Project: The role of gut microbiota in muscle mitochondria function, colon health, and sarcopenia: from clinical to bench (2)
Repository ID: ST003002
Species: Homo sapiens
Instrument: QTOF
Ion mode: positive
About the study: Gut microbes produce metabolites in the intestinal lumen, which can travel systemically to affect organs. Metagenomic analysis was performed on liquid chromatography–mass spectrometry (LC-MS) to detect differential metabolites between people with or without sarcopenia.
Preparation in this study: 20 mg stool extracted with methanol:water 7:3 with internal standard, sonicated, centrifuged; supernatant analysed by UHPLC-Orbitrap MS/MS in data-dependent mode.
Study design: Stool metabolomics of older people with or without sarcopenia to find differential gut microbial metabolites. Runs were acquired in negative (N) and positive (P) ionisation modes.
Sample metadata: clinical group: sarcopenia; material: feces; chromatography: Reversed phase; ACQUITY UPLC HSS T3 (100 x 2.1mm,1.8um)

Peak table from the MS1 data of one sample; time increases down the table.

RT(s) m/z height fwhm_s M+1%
170 256.190 1.2e3 5 -
170 348.192 7.1e2 3 -
170 229.098 4.5e2 4 -
170 248.185 4.2e2 4 -
170 246.169 4.1e2 2 -
170 222.087 3.9e2 12 -
171 209.079 6.4e2 40 -
171 68.995 5.9e2 75 -
171 425.140 4.0e2 2 -
171 337.175 3.6e2 4 -
171 302.207 1.0e3 4 -
171 363.162 7.9e2 2 -
171 169.086 7.1e2 31 -
171 295.115 5.9e2 4 -
171 295.163 3.9e2 4 -
171 241.154 3.9e2 2 -
171 324.189 3.5e2 5 -
171 510.170 3.0e2 4 -
171 239.135 2.9e2 6 -
171 225.074 2.7e2 3 -
172 358.206 7.5e2 2 -
172 195.101 7.2e2 26 -
172 247.107 4.5e2 2 -
172 97.065 3.6e2 6 -
172 244.118 8.5e2 3 -
172 383.181 6.5e2 3 -
172 288.191 5.4e2 2 -
173 212.092 7.7e2 3 -
173 204.138 6.4e2 3 -
173 197.117 5.5e2 16 -
173 307.176 5.3e2 3 -
173 365.157 1.3e3 2 -
173 91.055 5.1e2 25 -
173 141.091 4.5e2 51 -
173 276.180 4.0e2 3 -
173 220.071 3.9e2 4 -
174 308.197 7.4e2 3 -
174 278.175 4.3e2 4 -
174 350.131 3.1e2 3 -
174 85.029 2.9e2 6 -
174 297.132 3.0e2 10 -
175 296.135 6.3e2 2 -
175 553.151 2.8e2 3 -
175 94.041 4.8e2 105 -
175 329.186 3.7e2 3 -
175 145.007 2.7e2 3 -
176 303.134 1.4e3 4 -
176 144.102 1.2e3 5 -
176 213.112 6.5e2 42 -
176 331.166 6.3e2 3 -
176 157.974 3.7e2 5 -
176 201.070 3.5e2 2 -
176 497.161 3.4e2 2 -
176 111.080 3.4e2 4 -
176 224.139 3.3e2 3 -
176 299.233 6.5e2 3 -
176 305.221 5.6e2 2 -
176 215.083 3.4e2 3 -
176 310.176 3.2e2 2 -
176 70.065 3.0e2 3 -
177 316.139 6.3e2 3 -
177 238.118 5.0e2 4 -
177 409.179 5.0e2 2 -
177 285.180 3.4e2 2 -
177 98.962 3.1e2 10 -
177 541.337 1.4e3 3 29
177 207.149 3.9e2 2 -
178 153.091 8.7e2 56 -
178 198.076 5.5e2 6 -
178 231.170 5.5e2 2 -
178 269.137 4.7e2 4 -
178 72.081 3.1e2 4 -
178 166.087 6.0e2 4 -
178 207.101 5.2e2 8 -
178 83.050 2.7e2 7 -
179 323.109 5.3e2 4 -
179 207.065 5.0e2 10 -
179 439.119 4.9e2 9 -
179 139.075 4.5e2 5 -
179 341.209 3.1e2 2 -
179 114.092 2.8e2 2 -
179 409.110 2.6e2 4 -
179 405.201 1.4e3 3 -
179 165.055 6.9e2 3 -
179 120.080 6.8e2 4 -
179 133.052 6.7e2 3 -
179 225.111 6.2e2 14 -
179 77.039 4.6e2 11 -
179 318.154 4.1e2 2 -
179 69.994 2.3e2 6 -
180 138.066 6.0e2 2 -
180 225.074 5.2e2 4 -
180 281.100 4.3e2 11 -
180 345.238 7.6e2 4 -
180 321.094 7.4e2 7 -
180 136.076 6.0e2 3 -
180 328.187 5.1e2 3 -
180 109.064 4.8e2 30 -
180 323.196 3.8e2 8 -
180 181.086 2.7e2 8 -
